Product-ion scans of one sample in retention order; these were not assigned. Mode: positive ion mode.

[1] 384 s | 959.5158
Ion m/z & rel_int \\
109.0265 & 25 \\
141.0173 & 42 \\
147.0639 & 28 \\
169.0474 & 45 \\
215.1772 & 27 \\
421.3455 & 31 \\
439.3532 & 85 \\
455.3454 & 42 \\
457.3649 & 100 \\
458.3682 & 46 \\

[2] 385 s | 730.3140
Ion m/z & rel_int \\
109.0263 & 80 \\
141.0193 & 56 \\
159.0324 & 29 \\
169.0497 & 100 \\
331.0973 & 42 \\
361.2842 & 30 \\
479.2290 & 34 \\
481.0893 & 40 \\
485.1211 & 34 \\
488.2350 & 49 \\

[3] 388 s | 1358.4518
Ion m/z & rel_int \\
109.0277 & 22 \\
169.0478 & 27 \\
217.1329 & 29 \\
226.1176 & 100 \\
243.1466 & 26 \\
331.1020 & 28 \\
354.1755 & 76 \\
368.1545 & 20 \\
598.2957 & 22 \\
1358.4470 & 90 \\

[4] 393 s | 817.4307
Ion m/z & rel_int \\
104.0505 & 14 \\
129.0993 & 34 \\
217.0252 & 18 \\
277.0186 & 13 \\
361.0341 & 12 \\
623.3818 & 29 \\
624.3895 & 13 \\
641.3976 & 17 \\
642.4021 & 19 \\
817.4297 & 100 \\

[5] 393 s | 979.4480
Ion m/z & rel_int \\
203.0147 & 14 \\
203.1816 & 13 \\
361.0364 & 54 \\
362.0430 & 13 \\
377.0317 & 15 \\
439.3550 & 20 \\
440.3539 & 15 \\
641.4150 & 36 \\
977.4336 & 39 \\
979.4432 & 100 \\

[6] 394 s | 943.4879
Ion m/z & rel_int \\
141.0177 & 28 \\
189.1627 & 35 \\
409.3420 & 37 \\
425.3440 & 32 \\
437.3412 & 59 \\
438.3390 & 45 \\
439.3578 & 24 \\
455.3480 & 100 \\
456.3463 & 35 \\
457.3589 & 25 \\

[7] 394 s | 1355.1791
Ion m/z & rel_int \\
226.1182 & 100 \\
243.1439 & 24 \\
257.1242 & 17 \\
337.1487 & 19 \\
354.1758 & 99 \\
355.1796 & 25 \\
451.2277 & 18 \\
482.2334 & 16 \\
583.2806 & 18 \\
598.2935 & 26 \\

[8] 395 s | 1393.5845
Ion m/z & rel_int \\
169.0491 & 20 \\
198.1236 & 25 \\
226.1177 & 97 \\
243.1449 & 26 \\
331.0981 & 16 \\
354.1769 & 100 \\
355.1753 & 22 \\
451.2278 & 16 \\
579.2863 & 17 \\
598.2994 & 25 \\

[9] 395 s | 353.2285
Ion m/z & rel_int \\
143.0843 & 4 \\
173.0627 & 4 \\
179.0334 & 100 \\
180.0372 & 12 \\
193.0457 & 5 \\
222.1511 & 4 \\
229.2069 & 4 \\
299.0849 & 14 \\
351.2104 & 16 \\
353.2272 & 52 \\

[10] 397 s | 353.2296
Ion m/z & rel_int \\
109.0647 & 12 \\
133.1086 & 8 \\
179.0333 & 100 \\
180.0370 & 12 \\
193.0489 & 11 \\
267.1188 & 8 \\
299.0844 & 10 \\
335.2777 & 8 \\
351.2097 & 27 \\
353.2281 & 95 \\

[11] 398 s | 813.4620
Ion m/z & rel_int \\
141.0167 & 62 \\
159.0275 & 23 \\
175.1422 & 27 \\
177.0380 & 28 \\
201.1654 & 19 \\
421.3458 & 67 \\
439.3557 & 100 \\
440.3613 & 42 \\
457.3676 & 62 \\
458.3698 & 40 \\

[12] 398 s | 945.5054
Ion m/z & rel_int \\
141.0181 & 38 \\
163.0608 & 25 \\
205.1587 & 25 \\
219.1781 & 34 \\
421.3424 & 67 \\
422.3476 & 25 \\
439.3564 & 100 \\
440.3557 & 34 \\
455.3477 & 34 \\
457.3673 & 37 \\

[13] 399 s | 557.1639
Ion m/z & rel_int \\
104.1080 & 10 \\
117.0309 & 6 \\
145.0256 & 7 \\
149.0611 & 7 \\
169.0475 & 7 \\
170.0520 & 6 \\
177.0549 & 100 \\
178.0605 & 9 \\
184.0717 & 37 \\
555.2639 & 7 \\

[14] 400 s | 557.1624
Ion m/z & rel_int \\
127.0363 & 8 \\
145.0281 & 36 \\
169.0514 & 12 \\
177.0530 & 100 \\
178.0544 & 22 \\
184.0726 & 45 \\
241.1922 & 8 \\
482.0855 & 8 \\
540.3130 & 8 \\
554.2399 & 7 \\

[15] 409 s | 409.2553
Ion m/z & rel_int \\
120.9956 & 12 \\
145.1006 & 16 \\
170.0078 & 10 \\
253.1912 & 10 \\
300.1499 & 10 \\
335.0662 & 10 \\
387.1241 & 10 \\
393.1503 & 11 \\
407.2427 & 20 \\
409.2509 & 100 \\

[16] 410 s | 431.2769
Ion m/z & rel_int \\
107.0584 & 6 \\
137.0441 & 12 \\
199.1501 & 6 \\
203.1748 & 8 \\
236.1284 & 6 \\
306.1657 & 6 \\
356.2608 & 7 \\
429.2003 & 6 \\
429.3528 & 6 \\
431.2761 & 100 \\

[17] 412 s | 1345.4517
Ion m/z & rel_int \\
198.1221 & 21 \\
226.1167 & 76 \\
243.1429 & 23 \\
257.1216 & 16 \\
337.1500 & 19 \\
354.1782 & 86 \\
355.1772 & 20 \\
579.2821 & 17 \\
598.2982 & 18 \\
1345.4567 & 100 \\

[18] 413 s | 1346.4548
Ion m/z & rel_int \\
120.0815 & 24 \\
198.1240 & 27 \\
226.1182 & 100 \\
243.1451 & 20 \\
245.1327 & 20 \\
354.1773 & 93 \\
355.1800 & 25 \\
451.2272 & 20 \\
579.2877 & 32 \\
1346.4540 & 47 \\

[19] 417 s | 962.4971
Ion m/z & rel_int \\
129.0536 & 90 \\
147.0646 & 47 \\
177.1638 & 43 \\
423.3586 & 100 \\
424.3615 & 60 \\
441.3689 & 94 \\
500.2454 & 85 \\
500.7467 & 47 \\
507.1293 & 88 \\
733.3038 & 54 \\

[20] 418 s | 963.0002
Ion m/z & rel_int \\
129.0526 & 44 \\
203.1816 & 36 \\
423.3581 & 66 \\
424.3623 & 39 \\
441.3754 & 53 \\
442.3730 & 37 \\
500.2464 & 38 \\
507.1291 & 100 \\
836.4203 & 35 \\
889.9692 & 37 \\

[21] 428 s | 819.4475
Ion m/z & rel_int \\
120.0792 & 9 \\
132.0774 & 6 \\
201.1283 & 6 \\
237.1287 & 5 \\
327.2041 & 6 \\
343.0591 & 5 \\
361.0734 & 28 \\
427.2216 & 6 \\
757.4198 & 8 \\
819.4500 & 100 \\

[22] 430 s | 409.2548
Ion m/z & rel_int \\
189.0820 & 12 \\
237.0345 & 12 \\
240.1394 & 12 \\
286.1527 & 14 \\
290.1968 & 12 \\
295.1585 & 16 \\
297.1578 & 17 \\
365.1661 & 14 \\
407.2433 & 16 \\
409.2538 & 100 \\

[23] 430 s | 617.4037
Ion m/z & rel_int \\
184.0708 & 40 \\
189.1645 & 30 \\
333.1974 & 38 \\
351.9517 & 31 \\
393.9954 & 34 \\
413.9801 & 34 \\
540.0011 & 100 \\
558.1563 & 28 \\
615.3328 & 27 \\
615.3812 & 26 \\

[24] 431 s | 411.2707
Ion m/z & rel_int \\
95.0843 & 4 \\
105.0722 & 4 \\
114.0639 & 6 \\
147.1176 & 6 \\
159.1178 & 5 \\
246.1662 & 4 \\
337.2303 & 4 \\
359.2568 & 5 \\
409.2514 & 13 \\
411.2710 & 100 \\

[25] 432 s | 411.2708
Ion m/z & rel_int \\
100.0777 & 3 \\
109.1027 & 3 \\
116.0687 & 3 \\
138.9698 & 3 \\
233.1058 & 3 \\
238.9507 & 3 \\
240.0256 & 4 \\
349.1641 & 4 \\
409.2563 & 12 \\
411.2707 & 100 \\

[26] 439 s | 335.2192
Ion m/z & rel_int \\
106.0640 & 13 \\
122.1039 & 13 \\
132.0774 & 13 \\
142.0745 & 13 \\
143.0631 & 12 \\
227.1329 & 13 \\
242.1546 & 16 \\
243.0970 & 14 \\
333.2038 & 38 \\
335.2195 & 100 \\

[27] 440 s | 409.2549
Ion m/z & rel_int \\
107.0914 & 11 \\
121.0978 & 9 \\
134.1025 & 11 \\
155.0446 & 10 \\
163.1575 & 11 \\
181.1058 & 10 \\
279.0967 & 10 \\
317.2018 & 13 \\
407.2267 & 14 \\
409.2546 & 100 \\

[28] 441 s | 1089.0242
Ion m/z & rel_int \\
127.0384 & 44 \\
129.0543 & 30 \\
145.0486 & 76 \\
147.0643 & 31 \\
203.1774 & 32 \\
423.3607 & 100 \\
424.3669 & 28 \\
507.1313 & 66 \\
963.4616 & 31 \\
982.4714 & 29 \\

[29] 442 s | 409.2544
Ion m/z & rel_int \\
119.0812 & 13 \\
133.0605 & 13 \\
185.0074 & 15 \\
189.0110 & 16 \\
215.0309 & 18 \\
251.0521 & 13 \\
253.1852 & 14 \\
302.1326 & 13 \\
327.0998 & 15 \\
409.2536 & 100 \\

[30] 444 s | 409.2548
Ion m/z & rel_int \\
100.0876 & 11 \\
130.0518 & 10 \\
183.0851 & 11 \\
185.1429 & 10 \\
202.1330 & 10 \\
206.9969 & 10 \\
297.1408 & 10 \\
323.2311 & 11 \\
407.2288 & 17 \\
409.2559 & 100 \\

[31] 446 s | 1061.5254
Ion m/z & rel_int \\
120.0788 & 10 \\
127.0382 & 15 \\
143.0798 & 10 \\
145.0487 & 14 \\
147.0670 & 11 \\
203.1768 & 11 \\
423.3567 & 14 \\
424.3656 & 10 \\
477.1220 & 29 \\
1061.5229 & 100 \\

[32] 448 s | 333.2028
Ion m/z & rel_int \\
95.0862 & 11 \\
119.0791 & 11 \\
133.1000 & 14 \\
139.1153 & 11 \\
149.0325 & 11 \\
153.0659 & 11 \\
196.0165 & 11 \\
239.0891 & 12 \\
277.1982 & 11 \\
333.2023 & 100 \\

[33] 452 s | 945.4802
Ion m/z & rel_int \\
121.0826 & 18 \\
129.0995 & 21 \\
203.1743 & 24 \\
221.1900 & 20 \\
361.0645 & 33 \\
381.1835 & 17 \\
423.3645 & 36 \\
439.3529 & 17 \\
552.2703 & 21 \\
945.4724 & 100 \\

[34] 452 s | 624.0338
Ion m/z & rel_int \\
393.9724 & 4 \\
415.9707 & 2 \\
455.9854 & 3 \\
475.9938 & 3 \\
477.9862 & 5 \\
540.0037 & 13 \\
541.0035 & 2 \\
558.0162 & 6 \\
622.0289 & 100 \\
624.0322 & 3 \\

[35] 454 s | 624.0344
Ion m/z & rel_int \\
393.9702 & 3 \\
413.9757 & 2 \\
415.9758 & 2 \\
455.9885 & 4 \\
475.9928 & 4 \\
477.9892 & 6 \\
540.0048 & 15 \\
558.0143 & 5 \\
622.0289 & 100 \\
624.0318 & 3 \\

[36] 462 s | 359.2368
Ion m/z & rel_int \\
129.0620 & 15 \\
169.1029 & 17 \\
199.1104 & 15 \\
203.1409 & 16 \\
216.1007 & 25 \\
293.0472 & 13 \\
341.2040 & 16 \\
343.2236 & 14 \\
346.2139 & 25 \\
359.2374 & 100 \\

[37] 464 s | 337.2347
Ion m/z & rel_int \\
107.0440 & 5 \\
107.0830 & 5 \\
131.0038 & 6 \\
133.0674 & 5 \\
223.1038 & 6 \\
241.1134 & 8 \\
254.1107 & 5 \\
271.7075 & 5 \\
335.2163 & 13 \\
337.2339 & 100 \\

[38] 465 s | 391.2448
Ion m/z & rel_int \\
211.0713 & 11 \\
223.1007 & 17 \\
241.1123 & 10 \\
251.0895 & 12 \\
259.1223 & 28 \\
269.1067 & 10 \\
319.3052 & 18 \\
348.3419 & 11 \\
353.1992 & 19 \\
391.2438 & 100 \\

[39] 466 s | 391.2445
Ion m/z & rel_int \\
136.9268 & 15 \\
149.0236 & 13 \\
241.1077 & 13 \\
245.9416 & 9 \\
271.1151 & 10 \\
313.9421 & 11 \\
346.3309 & 11 \\
347.3241 & 9 \\
353.1950 & 20 \\
391.2455 & 100 \\

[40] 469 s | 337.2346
Ion m/z & rel_int \\
118.9206 & 11 \\
136.9304 & 10 \\
178.0415 & 7 \\
187.0625 & 7 \\
281.1320 & 7 \\
294.2437 & 8 \\
303.0364 & 11 \\
325.1555 & 8 \\
335.2199 & 64 \\
337.2332 & 100 \\

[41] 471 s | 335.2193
Ion m/z & rel_int \\
105.0652 & 14 \\
133.1271 & 10 \\
148.1195 & 10 \\
202.9736 & 10 \\
223.1052 & 9 \\
241.0756 & 13 \\
247.0838 & 12 \\
259.0854 & 12 \\
333.2047 & 20 \\
335.2177 & 100 \\

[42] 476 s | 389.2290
Ion m/z & rel_int \\
145.0959 & 11 \\
147.1192 & 18 \\
172.0198 & 12 \\
237.9118 & 12 \\
255.0802 & 16 \\
258.1495 & 13 \\
267.0863 & 17 \\
277.1438 & 18 \\
310.0961 & 12 \\
389.2266 & 100 \\

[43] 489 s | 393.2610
Ion m/z & rel_int \\
112.0874 & 12 \\
227.1058 & 11 \\
249.9716 & 12 \\
251.0763 & 15 \\
315.1573 & 15 \\
327.1803 & 15 \\
348.2281 & 16 \\
357.1947 & 16 \\
391.2422 & 13 \\
393.2576 & 100 \\

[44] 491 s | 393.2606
Ion m/z & rel_int \\
135.0798 & 13 \\
145.0986 & 14 \\
175.1485 & 10 \\
184.0761 & 12 \\
193.0555 & 9 \\
241.1091 & 9 \\
298.0918 & 15 \\
309.1678 & 9 \\
391.2445 & 24 \\
393.2592 & 100 \\

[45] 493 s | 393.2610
Ion m/z & rel_int \\
105.0683 & 6 \\
131.0015 & 6 \\
184.0668 & 6 \\
195.0759 & 7 \\
309.1745 & 6 \\
333.1762 & 9 \\
351.1901 & 7 \\
375.2583 & 5 \\
391.2426 & 16 \\
393.2603 & 100 \\

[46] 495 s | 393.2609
Ion m/z & rel_int \\
156.0789 & 10 \\
175.0402 & 5 \\
176.0739 & 4 \\
277.1586 & 5 \\
300.9751 & 5 \\
321.1701 & 4 \\
337.2032 & 6 \\
369.2030 & 4 \\
391.2446 & 77 \\
393.2611 & 100 \\

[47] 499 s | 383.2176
Ion m/z & rel_int \\
153.0265 & 19 \\
190.0055 & 18 \\
191.1540 & 16 \\
212.9782 & 15 \\
251.0238 & 15 \\
286.1025 & 22 \\
295.1852 & 18 \\
319.1507 & 19 \\
319.1872 & 20 \\
383.2156 & 100 \\

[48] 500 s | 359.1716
Ion m/z & rel_int \\
131.0014 & 100 \\
147.0288 & 32 \\
149.0124 & 29 \\
156.0342 & 54 \\
219.0164 & 39 \\
228.0565 & 36 \\
278.1447 & 31 \\
293.0529 & 84 \\
311.0662 & 45 \\
319.1896 & 48 \\

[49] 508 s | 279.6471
Ion m/z & rel_int \\
104.1063 & 33 \\
112.9905 & 37 \\
118.9203 & 23 \\
124.9988 & 29 \\
136.9308 & 51 \\
162.9462 & 51 \\
180.9560 & 34 \\
184.0726 & 100 \\
192.9565 & 21 \\
210.9668 & 20 \\

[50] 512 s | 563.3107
Ion m/z & rel_int \\
104.1063 & 100 \\
184.0729 & 91 \\
240.0959 & 24 \\
367.1920 & 17 \\
473.1967 & 18 \\
502.3267 & 21 \\
503.1915 & 39 \\
507.2513 & 49 \\
520.3410 & 17 \\
550.3272 & 23 \\

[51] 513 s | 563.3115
Ion m/z & rel_int \\
104.1059 & 100 \\
184.0730 & 84 \\
367.1883 & 33 \\
473.2034 & 18 \\
483.2392 & 18 \\
502.3305 & 26 \\
503.1869 & 34 \\
505.2295 & 18 \\
507.2553 & 35 \\
550.3279 & 24 \\

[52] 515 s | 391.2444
Ion m/z & rel_int \\
107.0856 & 12 \\
136.1128 & 11 \\
149.0252 & 11 \\
184.0735 & 16 \\
193.1652 & 11 \\
249.1133 & 11 \\
249.9716 & 11 \\
348.0759 & 12 \\
368.2190 & 12 \\
391.2471 & 100 \\

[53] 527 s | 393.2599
Ion m/z & rel_int \\
149.0199 & 5 \\
179.0307 & 6 \\
184.0748 & 6 \\
185.0103 & 5 \\
272.0663 & 6 \\
293.1835 & 5 \\
311.1845 & 7 \\
351.1603 & 6 \\
391.2445 & 11 \\
393.2593 & 100 \\

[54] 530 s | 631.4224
Ion m/z & rel_int \\
317.1778 & 61 \\
318.1796 & 15 \\
333.1953 & 4 \\
335.1886 & 100 \\
336.1909 & 13 \\
337.1929 & 5 \\
341.2024 & 4 \\
353.2005 & 44 \\
354.2034 & 12 \\
595.3963 & 6 \\

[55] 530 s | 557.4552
Ion m/z & rel_int \\
105.0686 & 11 \\
131.0851 & 12 \\
147.1181 & 10 \\
161.1313 & 10 \\
201.1615 & 12 \\
303.2303 & 11 \\
521.4364 & 13 \\
539.4448 & 15 \\
540.4472 & 11 \\
557.4536 & 100 \\

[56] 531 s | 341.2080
Ion m/z & rel_int \\
117.0723 & 20 \\
123.0802 & 26 \\
131.0840 & 24 \\
188.1612 & 19 \\
201.0813 & 27 \\
223.0688 & 23 \\
231.0787 & 29 \\
271.1297 & 19 \\
335.1897 & 20 \\
341.2064 & 100 \\

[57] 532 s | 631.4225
Ion m/z & rel_int \\
317.1783 & 69 \\
318.1821 & 18 \\
319.1774 & 5 \\
333.1708 & 4 \\
333.2017 & 6 \\
335.1883 & 100 \\
336.1903 & 16 \\
353.2002 & 52 \\
354.2049 & 14 \\
595.3989 & 7 \\

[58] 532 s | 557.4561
Ion m/z & rel_int \\
95.0840 & 14 \\
121.1001 & 17 \\
175.1490 & 14 \\
189.1635 & 14 \\
220.0370 & 15 \\
331.2604 & 18 \\
521.4295 & 24 \\
539.4431 & 20 \\
540.4482 & 14 \\
557.4561 & 100 \\

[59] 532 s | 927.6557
Ion m/z & rel_int \\
317.1790 & 79 \\
318.1815 & 23 \\
335.1872 & 100 \\
336.1913 & 32 \\
353.1983 & 69 \\
595.3981 & 59 \\
596.4011 & 25 \\
613.4120 & 37 \\
614.4163 & 17 \\
631.4218 & 34 \\

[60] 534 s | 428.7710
Ion m/z & rel_int \\
104.1052 & 28 \\
112.9881 & 29 \\
158.0361 & 23 \\
184.0732 & 100 \\
240.0983 & 24 \\
296.0535 & 21 \\
317.1777 & 56 \\
318.1816 & 21 \\
335.1877 & 55 \\
353.1960 & 28 \\

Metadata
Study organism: Mus musculus
Mass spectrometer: maXis
Preparation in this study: Aqueous and organic extraction fractions; LC-MS on a Bruker maXis QTOF.
Material: chow diet
Extract: aqueous
Dataset: Mouse dataset
Accession: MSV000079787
